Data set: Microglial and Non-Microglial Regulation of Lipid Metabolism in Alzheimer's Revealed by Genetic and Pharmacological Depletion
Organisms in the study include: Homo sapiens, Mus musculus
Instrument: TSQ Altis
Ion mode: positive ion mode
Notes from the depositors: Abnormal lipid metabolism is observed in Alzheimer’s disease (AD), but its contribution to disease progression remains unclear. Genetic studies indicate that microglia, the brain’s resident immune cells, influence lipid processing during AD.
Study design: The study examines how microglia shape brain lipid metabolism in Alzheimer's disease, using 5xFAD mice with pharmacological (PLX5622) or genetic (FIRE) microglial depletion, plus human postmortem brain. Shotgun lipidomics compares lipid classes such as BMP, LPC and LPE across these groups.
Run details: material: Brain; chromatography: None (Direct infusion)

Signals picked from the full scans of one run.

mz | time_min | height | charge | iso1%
913.2 | 0.04 | 2.8e5 | - | -
964.0 | 0.05 | 3.4e5 | - | -
928.0 | 0.06 | 3.7e5 | 1 | 64
998.4 | 0.06 | 3.0e5 | - | -
951.9 | 0.07 | 3.0e5 | - | -
965.7 | 0.07 | 3.0e5 | - | -
993.0 | 0.08 | 3.5e5 | - | -
984.1 | 0.08 | 3.4e5 | - | -
648.6 | 0.08 | 3.8e5 | - | -
515.9 | 0.09 | 3.5e5 | - | -
641.9 | 0.10 | 3.7e5 | - | -
624.3 | 0.10 | 3.6e5 | - | -
500.3 | 0.10 | 3.4e5 | - | -
973.9 | 0.10 | 2.1e5 | - | -
968.7 | 0.12 | 3.1e5 | - | -
619.8 | 0.12 | 2.6e5 | - | -
527.7 | 0.13 | 3.3e5 | - | -
970.9 | 0.13 | 2.4e5 | - | -
656.9 | 0.13 | 2.1e5 | - | -
649.9 | 0.13 | 3.1e5 | - | -
990.0 | 0.13 | 2.7e5 | - | -
636.0 | 0.13 | 2.2e5 | - | -
596.4 | 0.14 | 3.5e5 | - | -
614.9 | 0.14 | 2.5e5 | - | -
991.3 | 0.15 | 3.0e5 | - | -
975.6 | 0.15 | 2.9e5 | - | -
997.9 | 0.15 | 2.8e5 | - | -
561.6 | 0.15 | 2.5e5 | - | -
943.2 | 0.15 | 2.4e5 | - | -
910.8 | 0.15 | 2.2e5 | - | -
626.6 | 0.16 | 3.5e5 | - | -
645.0 | 0.16 | 3.5e5 | - | -
638.9 | 0.16 | 3.4e5 | - | -
972.8 | 0.16 | 2.7e5 | - | -
624.9 | 0.17 | 3.6e5 | - | -
993.5 | 0.17 | 3.5e5 | - | -
623.5 | 0.17 | 3.4e5 | - | -
527.2 | 0.17 | 3.3e5 | - | -
560.4 | 0.17 | 3.3e5 | - | -
978.2 | 0.17 | 3.2e5 | - | -
987.0 | 0.17 | 3.0e5 | - | -
558.9 | 0.17 | 2.9e5 | - | -
989.5 | 0.18 | 3.7e5 | - | -
565.9 | 0.18 | 3.3e5 | - | -
531.8 | 0.18 | 3.3e5 | - | -
998.8 | 0.18 | 2.4e5 | - | -
912.9 | 0.18 | 2.1e5 | - | -
683.8 | 0.18 | 3.7e5 | - | -
514.9 | 0.18 | 3.7e5 | - | -
642.3 | 0.18 | 3.5e5 | - | -
639.8 | 0.18 | 3.2e5 | - | -
959.7 | 0.18 | 2.9e5 | - | -
713.2 | 0.20 | 3.7e5 | - | -
988.3 | 0.20 | 3.5e5 | - | -
728.8 | 0.20 | 3.0e5 | - | -
530.8 | 0.21 | 3.5e5 | - | -
996.6 | 0.21 | 3.3e5 | - | -
982.3 | 0.21 | 3.3e5 | - | -
542.0 | 0.21 | 3.0e5 | - | -
622.7 | 0.21 | 2.9e5 | - | -
521.8 | 0.21 | 2.8e5 | - | -
597.6 | 0.22 | 3.8e5 | - | -
542.9 | 0.22 | 3.6e5 | - | -
713.6 | 0.22 | 3.5e5 | - | -
652.9 | 0.22 | 2.7e5 | - | -
994.2 | 0.23 | 3.7e5 | - | -
594.9 | 0.23 | 3.4e5 | - | -
991.2 | 0.65 | 3.5e5 | - | -
929.0 | 0.65 | 3.3e5 | - | -
990.7 | 0.69 | 3.6e5 | - | -
987.5 | 0.72 | 3.2e5 | - | -
992.8 | 0.72 | 2.6e5 | - | -
946.9 | 0.74 | 3.5e5 | - | -
636.8 | 0.77 | 3.6e5 | - | -
609.9 | 0.78 | 2.6e5 | - | -
542.9 | 0.79 | 3.7e5 | - | -
643.9 | 0.79 | 2.0e5 | - | -
618.9 | 0.80 | 3.4e5 | - | -
979.1 | 0.80 | 3.2e5 | - | -
980.0 | 0.81 | 3.5e5 | - | -
991.6 | 0.81 | 3.3e5 | - | -
945.1 | 0.82 | 3.4e5 | - | -
856.0 | 0.83 | 3.7e5 | - | -
881.0 | 0.83 | 3.7e5 | - | -
988.0 | 0.83 | 2.8e5 | - | -
727.9 | 0.83 | 2.1e5 | - | -
901.4 | 0.84 | 3.7e5 | - | -
620.6 | 0.84 | 3.6e5 | - | -
714.8 | 0.84 | 3.4e5 | - | -
862.1 | 0.84 | 3.4e5 | - | -
981.2 | 0.84 | 3.4e5 | - | -
968.9 | 0.84 | 3.1e5 | - | -
919.2 | 0.84 | 3.5e5 | - | -
624.8 | 0.84 | 3.4e5 | - | -
950.8 | 0.84 | 3.3e5 | - | -
981.8 | 0.84 | 3.2e5 | - | -
605.8 | 0.85 | 3.2e5 | - | -
995.7 | 0.85 | 3.0e5 | - | -
519.4 | 0.86 | 3.3e5 | - | -
729.0 | 0.86 | 3.0e5 | - | -
988.5 | 0.87 | 3.6e5 | - | -
584.7 | 0.87 | 3.5e5 | - | -
730.2 | 0.87 | 3.2e5 | - | -
581.5 | 0.87 | 2.8e5 | - | -
906.0 | 0.88 | 3.6e5 | - | -
516.4 | 0.88 | 3.4e5 | - | -
683.7 | 0.88 | 3.4e5 | - | -
957.6 | 0.88 | 3.1e5 | - | -
928.9 | 0.88 | 3.1e5 | - | -
537.6 | 0.89 | 3.8e5 | - | -
719.8 | 0.89 | 3.7e5 | - | -
890.0 | 0.89 | 3.4e5 | - | -
539.6 | 0.89 | 3.1e5 | - | -
971.2 | 0.89 | 3.0e5 | - | -
975.7 | 0.90 | 3.5e5 | - | -
908.1 | 0.90 | 3.4e5 | - | -
910.0 | 0.90 | 3.2e5 | - | -
940.8 | 0.90 | 2.7e5 | - | -
645.6 | 0.90 | 3.4e5 | - | -
690.8 | 0.90 | 3.3e5 | - | -
942.8 | 0.90 | 3.2e5 | - | -
598.1 | 0.90 | 3.1e5 | - | -
679.8 | 0.90 | 3.1e5 | - | -
984.1 | 0.90 | 2.7e5 | - | -
963.0 | 0.91 | 3.6e5 | - | -
927.3 | 0.91 | 3.3e5 | - | -
582.0 | 0.91 | 2.5e5 | - | -
933.3 | 0.92 | 3.6e5 | - | -
900.0 | 0.92 | 3.5e5 | - | -
719.2 | 0.92 | 3.4e5 | - | -
948.2 | 0.92 | 3.1e5 | - | -
886.2 | 0.92 | 3.0e5 | - | -
987.6 | 0.93 | 3.6e5 | - | -
906.8 | 0.93 | 3.5e5 | - | -
525.9 | 0.93 | 2.9e5 | - | -
562.9 | 0.93 | 2.8e5 | - | -
597.7 | 0.94 | 3.8e5 | - | -
697.8 | 0.94 | 3.7e5 | - | -
970.4 | 0.94 | 3.6e5 | - | -
990.6 | 0.94 | 3.5e5 | - | -
923.2 | 0.95 | 3.5e5 | - | -
713.7 | 0.95 | 3.5e5 | - | -
728.0 | 0.95 | 3.4e5 | - | -
915.7 | 0.95 | 3.3e5 | - | -
958.0 | 0.95 | 2.8e5 | - | -
940.1 | 0.95 | 2.6e5 | - | -
654.9 | 0.96 | 3.5e5 | - | -
640.9 | 0.96 | 2.7e5 | - | -
978.0 | 0.97 | 3.3e5 | - | -
605.9 | 0.97 | 3.2e5 | - | -
609.7 | 0.98 | 3.7e5 | - | -
896.7 | 0.98 | 3.7e5 | - | -
528.5 | 0.98 | 3.6e5 | - | -
557.1 | 0.98 | 3.4e5 | - | -
988.1 | 0.98 | 2.7e5 | - | -
984.3 | 0.99 | 3.7e5 | - | -
861.0 | 0.99 | 3.6e5 | - | -
577.7 | 0.99 | 3.4e5 | - | -
752.9 | 1.00 | 3.5e5 | - | -
937.6 | 5.02 | 3.6e5 | - | -
728.7 | 5.02 | 3.3e5 | - | -
665.7 | 5.03 | 3.5e5 | - | -
667.9 | 5.03 | 3.4e5 | - | -
658.1 | 5.03 | 3.3e5 | - | -
895.9 | 5.03 | 3.2e5 | - | -
973.0 | 5.04 | 3.3e5 | - | -
920.1 | 5.06 | 3.5e5 | - | -
932.9 | 5.06 | 3.4e5 | - | -
671.8 | 5.06 | 3.4e5 | - | -
950.0 | 5.07 | 3.6e5 | - | -
687.8 | 5.08 | 3.6e5 | - | -
625.0 | 5.08 | 3.3e5 | - | -
871.9 | 5.08 | 3.0e5 | - | -
645.7 | 5.10 | 3.7e5 | - | -
688.9 | 5.10 | 3.6e5 | - | -
953.2 | 5.10 | 3.6e5 | - | -
993.5 | 5.10 | 3.2e5 | - | -
977.0 | 5.10 | 3.2e5 | - | -
989.0 | 5.11 | 3.7e5 | - | -
931.2 | 5.11 | 3.6e5 | - | -
706.7 | 5.11 | 3.5e5 | - | -
607.9 | 5.11 | 3.2e5 | - | -
876.0 | 5.11 | 3.0e5 | - | -
919.2 | 5.11 | 2.6e5 | - | -
917.8 | 5.11 | 2.3e5 | - | -
961.2 | 5.12 | 3.7e5 | - | -
690.9 | 5.12 | 3.7e5 | - | -
665.6 | 5.12 | 3.6e5 | - | -
913.0 | 5.12 | 3.0e5 | - | -
991.2 | 5.12 | 2.8e5 | - | -
686.8 | 5.14 | 3.6e5 | - | -
772.8 | 5.14 | 3.6e5 | - | -
971.8 | 5.14 | 3.6e5 | - | -
870.8 | 5.14 | 2.7e5 | - | -
633.9 | 5.15 | 3.5e5 | - | -
618.3 | 5.15 | 3.5e5 | - | -
938.8 | 5.15 | 3.3e5 | - | -
843.8 | 5.15 | 3.0e5 | - | -
622.9 | 5.16 | 3.7e5 | - | -
982.8 | 5.16 | 3.7e5 | - | -
718.9 | 5.18 | 3.0e5 | - | -
987.1 | 5.19 | 2.6e5 | - | -
683.7 | 5.22 | 3.4e5 | - | -
999.4 | 5.22 | 3.4e5 | - | -
925.1 | 5.22 | 3.1e5 | - | -
685.6 | 5.23 | 3.4e5 | - | -
714.1 | 5.23 | 3.1e5 | - | -
994.8 | 5.24 | 3.4e5 | - | -
947.8 | 5.24 | 3.0e5 | - | -
702.0 | 5.24 | 3.0e5 | - | -
828.8 | 5.24 | 2.6e5 | - | -
954.1 | 5.26 | 3.7e5 | - | -
993.2 | 5.26 | 3.6e5 | - | -
643.9 | 5.26 | 3.4e5 | - | -
644.9 | 5.26 | 3.4e5 | - | -
702.9 | 5.26 | 3.1e5 | - | -
889.2 | 5.27 | 3.7e5 | - | -
858.1 | 5.27 | 3.6e5 | - | -
909.7 | 5.27 | 3.4e5 | - | -
712.9 | 5.27 | 3.3e5 | - | -
719.8 | 5.27 | 3.2e5 | - | -
926.8 | 5.28 | 3.0e5 | - | -
687.0 | 5.28 | 2.5e5 | - | -
688.9 | 5.30 | 3.7e5 | - | -
678.0 | 5.31 | 3.6e5 | - | -
941.8 | 5.31 | 3.6e5 | - | -
940.9 | 5.31 | 3.5e5 | - | -
625.0 | 5.32 | 3.8e5 | - | -
704.1 | 5.32 | 3.6e5 | - | -
691.7 | 5.34 | 3.7e5 | - | -
968.9 | 5.34 | 3.6e5 | - | -
716.8 | 5.35 | 3.8e5 | - | -
728.0 | 5.35 | 3.6e5 | - | -
916.9 | 5.36 | 3.5e5 | - | -
851.9 | 5.38 | 3.2e5 | - | -
911.1 | 5.39 | 3.7e5 | - | -
979.0 | 5.39 | 3.6e5 | - | -
922.7 | 5.39 | 3.5e5 | - | -
987.3 | 5.40 | 3.8e5 | - | -
744.9 | 5.42 | 3.4e5 | - | -
634.3 | 5.42 | 3.4e5 | - | -
871.1 | 5.43 | 3.5e5 | - | -
894.7 | 5.43 | 3.2e5 | - | -
687.0 | 5.43 | 2.6e5 | - | -
671.8 | 5.44 | 3.6e5 | - | -
985.6 | 5.44 | 3.6e5 | - | -
661.0 | 5.44 | 3.4e5 | - | -
630.1 | 5.44 | 2.9e5 | - | -
602.1 | 5.46 | 3.6e5 | - | -
960.0 | 5.46 | 3.5e5 | - | -
686.0 | 5.46 | 3.4e5 | - | -
963.2 | 5.48 | 3.6e5 | - | -
640.8 | 5.48 | 3.0e5 | - | -
986.4 | 5.50 | 3.7e5 | - | -
981.0 | 5.50 | 3.5e5 | - | -
992.9 | 5.50 | 3.5e5 | - | -
864.9 | 5.50 | 3.4e5 | - | -
975.1 | 5.51 | 3.5e5 | - | -
940.9 | 5.51 | 3.3e5 | - | -
608.1 | 5.52 | 3.6e5 | - | -
865.8 | 5.52 | 3.5e5 | - | -
981.9 | 5.54 | 3.1e5 | - | -
701.9 | 5.55 | 3.6e5 | - | -
662.0 | 5.56 | 3.5e5 | - | -
895.7 | 5.56 | 3.4e5 | - | -
986.1 | 5.58 | 3.6e5 | - | -
969.7 | 5.58 | 3.4e5 | - | -
944.9 | 5.58 | 2.6e5 | - | -
959.0 | 5.59 | 3.7e5 | - | -
654.9 | 5.59 | 3.7e5 | - | -
689.0 | 5.59 | 3.6e5 | - | -
658.0 | 5.59 | 3.0e5 | - | -
733.7 | 5.59 | 2.8e5 | - | -
870.0 | 5.60 | 3.6e5 | - | -
963.8 | 5.60 | 3.4e5 | - | -
884.9 | 5.60 | 3.2e5 | - | -
687.8 | 5.60 | 2.6e5 | - | -
957.8 | 5.62 | 3.6e5 | - | -
608.2 | 5.62 | 3.6e5 | - | -
627.9 | 5.62 | 2.9e5 | - | -
714.2 | 5.63 | 3.6e5 | - | -
625.8 | 5.63 | 3.5e5 | - | -
987.3 | 5.63 | 3.0e5 | - | -
907.8 | 5.63 | 2.8e5 | - | -
873.8 | 5.64 | 3.7e5 | - | -
704.0 | 5.64 | 3.5e5 | - | -
877.0 | 5.64 | 3.3e5 | - | -
871.1 | 5.64 | 2.9e5 | - | -
745.0 | 5.66 | 3.5e5 | - | -
750.8 | 5.66 | 3.3e5 | - | -
665.8 | 5.66 | 3.0e5 | - | -
991.0 | 5.66 | 2.9e5 | - | -
951.9 | 5.66 | 2.8e5 | - | -
924.9 | 5.70 | 3.8e5 | - | -
605.7 | 5.71 | 3.6e5 | - | -
913.8 | 5.71 | 3.2e5 | - | -
678.1 | 5.71 | 3.2e5 | - | -
842.8 | 5.72 | 3.3e5 | - | -
732.9 | 5.74 | 3.7e5 | - | -
959.8 | 5.74 | 3.1e5 | - | -
843.8 | 5.75 | 3.6e5 | - | -
905.8 | 5.76 | 3.7e5 | - | -
981.0 | 5.76 | 3.7e5 | - | -
926.9 | 5.76 | 3.6e5 | - | -
665.9 | 5.76 | 3.4e5 | - | -
935.0 | 5.78 | 3.8e5 | - | -
937.8 | 5.78 | 3.3e5 | - | -
996.7 | 5.79 | 3.7e5 | - | -
873.0 | 5.79 | 3.3e5 | - | -
900.0 | 5.79 | 3.2e5 | - | -
698.0 | 5.80 | 3.8e5 | - | -
956.6 | 5.80 | 3.7e5 | - | -
853.7 | 5.80 | 3.5e5 | - | -
965.9 | 5.80 | 3.5e5 | - | -
984.9 | 5.80 | 3.5e5 | - | -
844.1 | 5.80 | 3.3e5 | - | -
935.9 | 5.82 | 3.5e5 | - | -
977.2 | 5.82 | 3.3e5 | - | -
644.6 | 5.83 | 3.7e5 | - | -
601.8 | 5.83 | 3.2e5 | - | -
714.1 | 5.85 | 3.8e5 | - | -
963.9 | 5.85 | 3.6e5 | - | -
720.0 | 5.85 | 3.3e5 | - | -
752.0 | 5.86 | 3.6e5 | - | -
852.0 | 5.86 | 3.2e5 | - | -
845.8 | 5.87 | 3.2e5 | - | -
915.9 | 5.87 | 3.2e5 | - | -
917.9 | 5.89 | 3.3e5 | - | -
895.0 | 5.90 | 3.8e5 | - | -
661.1 | 5.90 | 3.4e5 | - | -
686.9 | 5.93 | 3.3e5 | - | -
921.0 | 5.94 | 3.5e5 | - | -
702.8 | 5.95 | 2.5e5 | - | -
948.9 | 5.97 | 3.2e5 | - | -
971.6 | 5.99 | 3.7e5 | - | -
941.1 | 5.99 | 3.4e5 | - | -
913.0 | 5.99 | 2.9e5 | - | -
976.0 | 6.01 | 3.7e5 | - | -
844.9 | 6.02 | 3.6e5 | - | -
996.8 | 6.02 | 3.6e5 | 1 | 79
638.1 | 6.02 | 3.3e5 | - | -
656.1 | 6.03 | 3.7e5 | - | -
732.0 | 6.05 | 3.7e5 | - | -
661.0 | 6.05 | 3.6e5 | - | -
906.9 | 6.06 | 3.8e5 | - | -
658.9 | 6.06 | 3.6e5 | - | -
893.0 | 6.06 | 3.3e5 | - | -
678.0 | 6.09 | 3.2e5 | - | -
886.9 | 6.09 | 3.1e5 | - | -
745.0 | 6.09 | 2.7e5 | - | -
728.1 | 6.09 | 2.1e5 | - | -
714.9 | 6.10 | 3.7e5 | - | -
987.6 | 6.10 | 3.6e5 | - | -
910.9 | 6.10 | 3.5e5 | - | -
952.0 | 6.10 | 3.5e5 | - | -
990.2 | 6.10 | 3.4e5 | - | -
909.6 | 6.11 | 3.6e5 | - | -
880.7 | 6.11 | 3.5e5 | - | -
966.9 | 6.11 | 2.8e5 | - | -
616.7 | 6.13 | 3.7e5 | - | -
994.9 | 6.13 | 3.0e5 | - | -
690.1 | 6.14 | 3.3e5 | - | -
969.8 | 6.14 | 3.1e5 | - | -
869.0 | 6.15 | 3.7e5 | - | -
860.9 | 6.17 | 3.1e5 | - | -
672.0 | 6.18 | 3.5e5 | - | -
966.2 | 6.18 | 3.4e5 | - | -
622.0 | 6.18 | 3.3e5 | - | -
715.9 | 6.19 | 3.3e5 | - | -
625.7 | 6.21 | 3.8e5 | - | -
687.9 | 6.21 | 3.4e5 | - | -
629.7 | 6.21 | 3.4e5 | - | -
989.1 | 6.21 | 3.4e5 | - | -
753.9 | 6.21 | 3.3e5 | - | -
939.0 | 6.21 | 3.3e5 | - | -
674.9 | 6.21 | 3.1e5 | - | -
863.9 | 6.22 | 3.7e5 | - | -
898.8 | 6.22 | 3.7e5 | - | -
843.9 | 6.22 | 3.4e5 | - | -
706.1 | 6.22 | 3.3e5 | - | -
638.9 | 6.22 | 3.1e5 | - | -
615.8 | 6.22 | 2.9e5 | - | -
720.2 | 6.23 | 3.0e5 | - | -
988.0 | 6.25 | 3.7e5 | - | -
971.2 | 6.26 | 3.4e5 | - | -
862.8 | 6.27 | 3.4e5 | - | -
916.0 | 6.27 | 3.3e5 | - | -
965.9 | 6.27 | 3.3e5 | - | -
876.0 | 6.29 | 3.5e5 | - | -
987.0 | 6.29 | 3.2e5 | - | -
925.7 | 6.30 | 3.4e5 | - | -
625.8 | 6.30 | 3.1e5 | - | -
887.1 | 6.31 | 3.5e5 | - | -
701.9 | 6.31 | 3.3e5 | - | -
721.9 | 6.31 | 2.8e5 | - | -
879.0 | 6.33 | 3.8e5 | - | -
956.2 | 6.33 | 3.0e5 | - | -
735.9 | 6.34 | 3.6e5 | - | -
970.3 | 6.34 | 3.5e5 | - | -
870.9 | 6.34 | 3.4e5 | - | -
